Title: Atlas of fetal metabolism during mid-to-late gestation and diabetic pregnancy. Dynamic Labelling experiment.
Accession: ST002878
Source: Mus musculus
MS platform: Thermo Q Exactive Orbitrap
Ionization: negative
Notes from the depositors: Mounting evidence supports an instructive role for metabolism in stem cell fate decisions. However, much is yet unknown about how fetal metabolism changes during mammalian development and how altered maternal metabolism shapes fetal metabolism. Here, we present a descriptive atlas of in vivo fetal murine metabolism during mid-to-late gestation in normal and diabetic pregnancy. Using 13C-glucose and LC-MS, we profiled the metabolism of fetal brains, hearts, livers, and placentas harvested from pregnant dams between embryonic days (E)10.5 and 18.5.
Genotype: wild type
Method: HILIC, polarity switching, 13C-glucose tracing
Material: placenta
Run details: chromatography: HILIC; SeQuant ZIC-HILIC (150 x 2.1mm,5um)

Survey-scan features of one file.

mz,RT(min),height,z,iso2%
218.0215,6.02,7.4e4,-,-
119.0489,6.02,6.6e4,-,-
413.1353,6.02,6.6e4,-,-
401.1553,6.02,5.8e4,-,-
308.0121,6.02,5.5e4,-,-
171.0762,6.02,5.0e4,-,-
215.0915,6.02,4.6e4,-,-
272.1135,6.02,3.9e4,-,-
225.0542,6.02,2.8e4,-,-
243.0865,6.02,2.8e4,-,-
168.0125,6.02,2.7e4,-,-
241.0710,6.02,2.1e4,-,-
181.0616,6.02,1.9e4,-,-
117.9273,6.02,1.8e4,-,-
161.0555,6.02,1.7e4,-,-
411.0886,6.02,1.6e4,-,-
239.0027,6.08,2.0e5,-,-
124.0060,6.08,1.1e5,-,-
167.0119,6.08,7.8e4,-,-
135.0436,6.08,6.0e4,-,-
144.0653,6.08,5.4e4,-,-
246.1088,6.08,4.9e4,-,-
217.1183,6.08,4.3e4,-,-
100.0027,6.08,1.1e4,-,-
141.0656,6.13,2.2e5,-,-
290.0673,6.13,1.2e5,-,-
209.0656,6.13,4.9e4,-,-
265.0299,6.13,4.8e4,-,-
193.0707,6.13,4.1e4,-,-
150.0159,6.13,3.2e4,-,-
234.0610,6.13,2.8e4,-,-
282.1199,6.13,1.9e4,-,-
237.0906,6.13,1.7e4,-,-
94.9761,6.13,1.5e4,-,-
159.0762,6.18,2.1e5,-,-
141.0156,6.18,1.8e5,-,-
327.1586,6.18,1.8e5,-,-
181.0470,6.18,1.7e5,-,-
132.0289,6.18,1.1e5,-,-
277.0857,6.18,1.1e5,-,-
185.0055,6.18,8.1e4,-,-
312.1114,6.18,7.6e4,-,-
216.0869,6.18,5.5e4,-,-
139.0419,6.18,5.5e4,-,-
97.0257,6.18,5.0e4,-,-
101.0262,6.18,4.1e4,-,-
708.3518,6.18,3.1e4,-,-
649.3683,6.18,3.0e4,-,-
71.0125,6.23,3.1e5,-,-
705.4120,6.23,2.4e5,1,-
130.0496,6.23,2.0e5,-,-
206.1023,6.23,1.8e5,-,-
118.0495,6.23,1.3e5,-,-
349.1605,6.23,1.3e5,-,-
745.4434,6.23,1.3e5,-,-
145.0605,6.23,1.3e5,-,-
244.1181,6.23,1.3e5,-,-
116.0339,6.23,1.2e5,-,-
204.0866,6.23,1.2e5,-,-
241.0933,6.23,1.2e5,-,-
866.5156,6.23,1.0e5,-,-
282.0328,6.23,9.8e4,-,-
154.0609,6.23,9.5e4,-,-
190.0709,6.23,9.3e4,-,-
864.5371,6.23,9.1e4,-,-
172.0966,6.23,8.7e4,-,-
383.2023,6.23,8.6e4,-,-
743.4641,6.23,7.2e4,-,-
206.0295,6.23,6.7e4,-,-
132.0652,6.23,6.3e4,-,-
88.0026,6.23,4.4e4,-,-
201.0870,6.23,4.1e4,-,-
343.1135,6.23,4.0e4,-,-
256.0852,6.23,3.9e4,-,-
341.1458,6.23,3.4e4,-,-
258.1339,6.23,3.1e4,-,-
316.0791,6.23,2.9e4,-,-
330.2024,6.23,2.8e4,-,-
198.9908,6.23,2.5e4,-,-
125.8990,6.23,2.4e4,-,-
108.0204,6.23,2.1e4,-,-
240.1426,6.23,2.0e4,-,-
110.0710,6.23,2.0e4,-,-
155.0812,6.23,1.8e4,-,-
208.0967,6.23,1.6e4,-,-
207.0499,6.23,1.6e4,-,-
125.0231,6.23,1.4e4,-,-
215.0663,6.23,1.2e4,-,-
220.1180,6.28,2.7e5,-,-
203.1026,6.28,2.6e5,-,-
186.1123,6.28,2.3e5,1,-
128.0703,6.28,2.0e5,-,-
236.0766,6.28,1.5e5,-,-
703.4327,6.28,1.5e5,1,-
582.3589,6.28,1.5e5,-,-
133.0129,6.28,1.3e5,-,-
260.1496,6.28,1.1e5,-,-
348.0859,6.28,9.4e4,-,-
160.0601,6.28,8.6e4,-,-
202.0822,6.28,8.4e4,-,-
421.2545,6.28,8.1e4,-,-
124.9866,6.28,7.9e4,-,-
100.0390,6.28,7.1e4,-,-
367.1041,6.28,6.1e4,-,-
290.0875,6.28,5.9e4,-,-
381.2230,6.28,4.9e4,-,-
528.3121,6.28,4.6e4,-,-
230.1025,6.28,4.6e4,-,-
378.1030,6.28,3.9e4,-,-
247.0927,6.28,3.4e4,-,-
679.3860,6.28,2.7e4,-,-
207.1379,6.28,1.5e4,-,-
144.1016,6.33,2.7e5,-,-
203.0915,6.33,1.1e5,-,-
131.0812,6.33,1.0e5,-,-
243.0613,6.33,9.0e4,-,-
342.1183,6.33,5.9e4,-,-
540.3482,6.33,5.7e4,-,-
701.4535,6.33,5.2e4,-,-
518.2831,6.33,4.7e4,-,-
175.0601,6.33,3.9e4,-,-
253.0922,6.33,3.8e4,-,-
183.0262,6.33,3.7e4,-,-
252.0652,6.33,3.1e4,-,-
139.0370,6.33,2.5e4,-,-
211.0383,6.33,2.3e4,-,-
306.0755,6.33,2.0e4,-,-
224.0820,6.33,1.7e4,-,-
198.0705,6.37,1.0e5,-,-
142.9158,6.37,4.2e4,-,-
272.0535,6.37,4.0e4,-,-
323.0782,6.42,2.0e5,1,-
245.1134,6.42,1.4e5,-,-
135.0223,6.42,1.1e5,-,-
191.0548,6.42,6.5e4,-,-
322.0820,6.42,5.6e4,-,-
168.0172,6.47,3.1e5,-,-
115.0023,6.47,2.0e5,-,-
324.0980,6.47,1.3e5,-,-
327.0560,6.47,1.2e5,-,-
378.1073,6.47,7.0e4,-,-
383.1130,6.47,6.3e4,-,-
164.9537,6.47,2.7e4,-,-
238.0063,6.53,3.0e5,-,-
117.0180,6.53,2.8e5,-,-
149.0442,6.53,2.4e5,-,-
96.9684,6.53,2.2e5,-,-
150.8853,6.53,1.6e5,-,-
132.8665,6.53,1.6e5,-,-
334.9907,6.53,1.6e5,-,-
136.8902,6.53,1.3e5,-,-
134.8637,6.53,1.1e5,-,-
98.9655,6.53,9.5e4,-,-
315.9836,6.53,8.8e4,-,-
298.0231,6.53,7.1e4,-,-
135.8934,6.53,6.0e4,-,-
166.0121,6.53,5.9e4,-,-
429.1251,6.53,5.4e4,-,-
353.0888,6.53,4.9e4,-,-
136.8618,6.53,4.3e4,-,-
197.0921,6.53,3.6e4,-,-
144.0288,6.53,3.2e4,-,-
132.8989,6.53,2.4e4,-,-
299.2582,6.53,2.1e4,-,-
123.0438,6.53,1.9e4,-,-
285.0449,6.59,3.1e5,-,-
208.9848,6.59,3.1e5,1,37
219.0445,6.59,3.0e5,-,-
286.9113,6.59,2.8e5,-,-
226.0115,6.59,2.3e5,-,-
314.9046,6.59,2.2e5,-,-
209.0657,6.59,2.2e5,-,-
198.9532,6.59,1.9e5,-,-
97.0030,6.59,1.8e5,-,-
257.9240,6.59,1.7e5,-,-
336.8975,6.59,1.5e5,1,-
190.0346,6.59,1.4e5,-,-
114.0183,6.59,1.2e5,-,-
294.9926,6.59,1.2e5,-,-
288.9084,6.59,1.2e5,-,-
96.9207,6.59,1.2e5,-,-
275.9345,6.59,1.2e5,-,-
209.9332,6.59,1.1e5,-,-
259.9201,6.59,1.1e5,-,-
231.0865,6.59,1.0e5,-,-
102.0183,6.59,1.0e5,-,-
112.9866,6.59,1.0e5,-,-
417.1787,6.59,9.8e4,-,-
418.1111,6.59,8.5e4,-,-
313.0398,6.59,8.3e4,-,-
228.0080,6.59,8.1e4,-,-
233.9233,6.59,7.7e4,-,-
142.0496,6.59,7.0e4,-,-
390.9802,6.59,7.0e4,-,-
260.9173,6.59,6.9e4,-,-
406.9013,6.59,6.8e4,-,-
187.0965,6.59,6.6e4,-,-
164.8374,6.59,6.2e4,-,-
232.0455,6.59,5.5e4,-,-
161.0554,6.59,5.5e4,-,-
